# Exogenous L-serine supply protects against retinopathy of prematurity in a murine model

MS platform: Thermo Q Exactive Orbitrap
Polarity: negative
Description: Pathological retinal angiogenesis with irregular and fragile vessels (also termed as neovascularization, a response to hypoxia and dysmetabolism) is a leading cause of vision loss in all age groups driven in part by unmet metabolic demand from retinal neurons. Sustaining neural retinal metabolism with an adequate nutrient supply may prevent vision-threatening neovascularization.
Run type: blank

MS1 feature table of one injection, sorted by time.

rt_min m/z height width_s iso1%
0.07 96.9684 4.9e5 6 -
0.07 160.9479 3.2e5 4 -
0.07 244.9841 1.1e5 4 -
0.07 269.2110 7.5e4 9 -
0.10 102.0546 8.4e5 9 -
0.10 88.0390 6.8e5 9 -
0.10 130.0858 5.2e5 9 5
0.10 116.0702 3.6e5 9 -
0.10 137.1030 1.1e5 9 -
0.10 84.0078 1.0e5 10 -
0.10 122.0840 4.8e4 9 -
0.10 120.0683 3.8e4 7 -
0.13 112.0501 3.8e6 9 3
0.13 255.2317 2.4e6 202 15
0.13 146.0232 1.3e6 6 -
0.13 74.0234 9.4e5 9 -
0.13 80.9639 8.0e5 9 -
0.13 96.0077 5.1e5 6 -
0.13 73.0282 4.5e5 9 -
0.13 134.0457 4.3e5 9 -
0.13 284.2663 3.5e5 202 11
0.13 98.0234 3.3e5 40 -
0.13 87.0438 2.6e5 8 -
0.13 281.2474 1.6e5 202 22
0.13 253.2160 1.0e5 74 -
0.13 179.0545 6.9e4 7 -
0.13 241.2159 6.7e4 26 -
0.13 72.0078 6.1e4 9 -
0.13 269.2474 4.8e4 59 -
0.13 330.9985 4.2e4 9 -
0.15 93.0332 6.2e5 14 -
0.15 91.0208 1.2e5 17 -
0.15 219.1741 1.1e5 15 -
0.17 172.9564 6.5e5 40 -
0.17 95.9788 1.2e5 730 -
0.17 173.9560 5.4e4 23 -
0.21 154.9458 3.2e5 166 -
0.21 232.9233 9.0e4 39 -
0.21 292.8902 4.2e4 39 21
0.23 116.9271 1.5e5 34 -
0.23 194.9043 1.0e5 28 -
0.36 134.0457 7.5e4 15 -
0.36 117.0191 5.5e4 9 -
0.40 82.0285 2.4e5 94 -
0.43 106.0197 8.8e4 7 -
0.43 117.0191 5.8e4 8 -
0.51 100.0390 4.4e4 28 -
0.58 106.0595 1.0e5 10 -
0.60 154.9409 5.5e4 185 -
0.64 127.0498 5.2e4 183 -
0.64 140.0450 4.6e4 144 -
0.67 132.0552 1.4e6 188 5
0.67 145.0504 1.1e6 187 6
0.67 121.0505 8.8e5 183 -
0.67 163.0610 7.9e5 180 7
0.67 130.0395 7.1e5 144 -
0.67 136.0501 5.9e5 181 -
0.67 148.0501 5.9e5 181 6
0.67 118.0396 5.4e5 185 5
0.67 122.0345 5.0e5 181 -
0.67 171.0661 4.9e5 185 9
0.67 105.0444 4.9e5 185 -
0.67 186.0770 4.1e5 184 9
0.67 134.0345 4.1e5 186 -
0.67 90.0085 3.8e5 90 3
0.67 123.0549 3.7e5 188 -
0.67 175.0610 2.9e5 184 -
0.67 172.0613 2.8e5 164 -
0.67 177.0766 2.4e5 185 -
0.67 144.0552 2.3e5 185 -
0.67 149.0453 2.3e5 183 -
0.67 189.0766 2.3e5 181 -
0.67 198.0770 2.3e5 184 -
0.67 190.0719 1.9e5 183 11
0.67 108.0189 1.9e5 184 6
0.67 202.0719 1.8e5 140 11
0.67 116.0240 1.8e5 83 -
0.67 173.0817 1.8e5 157 -
0.67 121.0393 1.7e5 182 -
0.67 160.0500 1.6e5 140 -
0.67 187.0610 1.5e5 164 -
0.67 161.0453 1.4e5 183 -
0.67 210.0770 1.4e5 131 -
0.67 108.0553 1.3e5 167 -
0.67 216.0876 1.3e5 164 14
0.67 184.0613 1.3e5 173 -
0.67 200.0926 1.2e5 183 -
0.67 161.0817 1.2e5 152 -
0.67 134.0708 1.2e5 187 -
0.67 156.0551 1.1e5 151 -
0.67 117.0192 1.1e5 21 -
0.67 97.0394 1.1e5 78 -
0.67 119.0236 1.0e5 110 -
0.67 214.0720 1.0e5 151 -
0.67 204.0876 1.0e5 171 -
0.67 135.0661 1.0e5 183 -
0.67 162.0769 9.9e4 185 -
0.67 135.0549 9.7e4 154 -
0.67 191.0923 9.7e4 184 -
0.67 196.0613 9.4e4 99 -
0.67 137.0453 8.4e4 15 -
0.67 199.0722 8.2e4 175 -
0.67 150.0293 7.7e4 51 -
0.67 200.0562 7.4e4 150 -
0.67 243.0986 7.3e4 140 -
0.67 142.0395 7.2e4 63 -
0.67 155.0347 7.2e4 69 -
0.67 115.0287 7.1e4 41 -
0.67 188.0926 7.1e4 140 -
0.67 151.0609 7.1e4 183 -
0.67 147.0296 6.5e4 139 -
0.67 230.1033 6.5e4 165 -
0.67 201.0879 6.4e4 99 -
0.67 166.0606 6.4e4 144 -
0.67 164.0450 6.2e4 185 -
0.67 182.0457 6.0e4 129 -
0.67 191.0559 5.9e4 66 -
0.67 94.0285 5.9e4 28 -
0.67 98.0347 5.7e4 183 -
0.67 193.0715 5.7e4 80 -
0.67 146.0457 5.6e4 93 -
0.67 176.0562 5.4e4 172 -
0.67 223.0723 5.3e4 120 -
0.67 199.0610 5.1e4 84 -
0.67 241.0829 4.9e4 141 -
0.67 224.0927 4.8e4 34 -
0.67 123.0185 4.8e4 33 -
0.67 138.0293 4.5e4 90 -
0.67 178.0606 4.4e4 82 -
0.67 205.0716 4.3e4 63 -
0.67 185.0453 4.3e4 25 -
0.67 215.0924 4.2e4 41 -
0.67 218.0668 3.9e4 22 -
0.67 251.1038 3.9e4 45 -
0.67 158.0344 3.8e4 154 -
0.67 232.0826 3.8e4 36 -
0.67 213.0768 3.7e4 34 -
0.69 120.0552 7.1e5 185 5
0.69 157.0504 5.7e5 184 -
0.69 159.0661 4.1e5 183 -
0.69 162.0657 2.3e5 185 -
0.69 185.0817 1.2e5 154 -
0.69 173.0453 1.2e5 86 -
0.69 119.0600 1.1e5 184 -
0.69 133.0392 1.0e5 156 -
0.69 212.0927 9.8e4 175 -
0.69 93.0081 9.7e4 68 -
0.69 237.0880 8.5e4 85 -
0.69 203.0923 8.1e4 187 -
0.69 169.0504 7.2e4 33 -
0.69 229.0829 7.1e4 143 -
0.69 255.0987 5.6e4 131 -
0.69 227.1036 5.4e4 84 -
0.69 242.1033 4.4e4 140 -
0.69 170.0457 4.4e4 84 -
0.69 226.0720 4.1e4 69 -
0.73 108.0382 1.6e5 175 -
0.73 159.0297 4.9e4 186 -
0.76 131.0348 1.0e6 175 -
0.76 146.0708 1.9e5 187 -
0.76 213.0879 1.9e5 175 -
0.76 225.0880 1.3e5 161 -
0.76 183.0661 1.1e5 141 12
0.76 201.0767 9.4e4 183 -
0.76 174.0657 8.7e4 95 -
0.76 158.0708 8.0e4 152 -
0.76 197.0817 4.3e4 26 -
0.76 197.0566 3.8e4 74 -
0.78 89.0132 1.1e5 144 -
0.78 174.0770 9.9e4 183 -
0.78 146.0344 9.8e4 185 -
0.78 176.0814 6.4e4 144 -
0.78 239.1037 5.4e4 168 -
0.80 106.0201 1.2e5 26 -
0.80 108.0319 4.8e4 180 -
0.80 107.0150 4.5e4 26 -
0.84 96.0554 1.4e5 49 -
0.84 134.0457 7.0e4 18 -
0.97 187.0721 6.5e4 173 -
0.99 106.0595 1.4e5 25 -
1.10 106.0591 1.2e5 12 -
1.10 164.0814 8.0e4 167 -
1.10 134.0538 4.0e4 157 -
1.13 68.0129 1.9e5 84 -
1.15 148.0613 8.1e4 183 -
1.15 134.0457 6.3e4 37 -
1.15 122.0709 4.3e4 185 -
1.17 106.0196 1.4e5 16 -
1.21 149.9930 2.4e5 610 -
1.24 132.0382 5.2e4 131 -
1.26 117.0192 8.8e4 25 -
1.26 107.0147 4.8e4 20 -
1.28 106.0396 1.5e7 181 -
1.28 109.0392 1.7e6 187 -
1.28 91.0288 1.2e6 187 3
1.28 133.0504 7.9e5 173 -
1.28 92.0241 7.6e5 160 4
1.28 110.0345 5.3e5 173 -
1.28 147.0661 3.8e5 183 7
1.28 150.0657 3.7e5 185 -
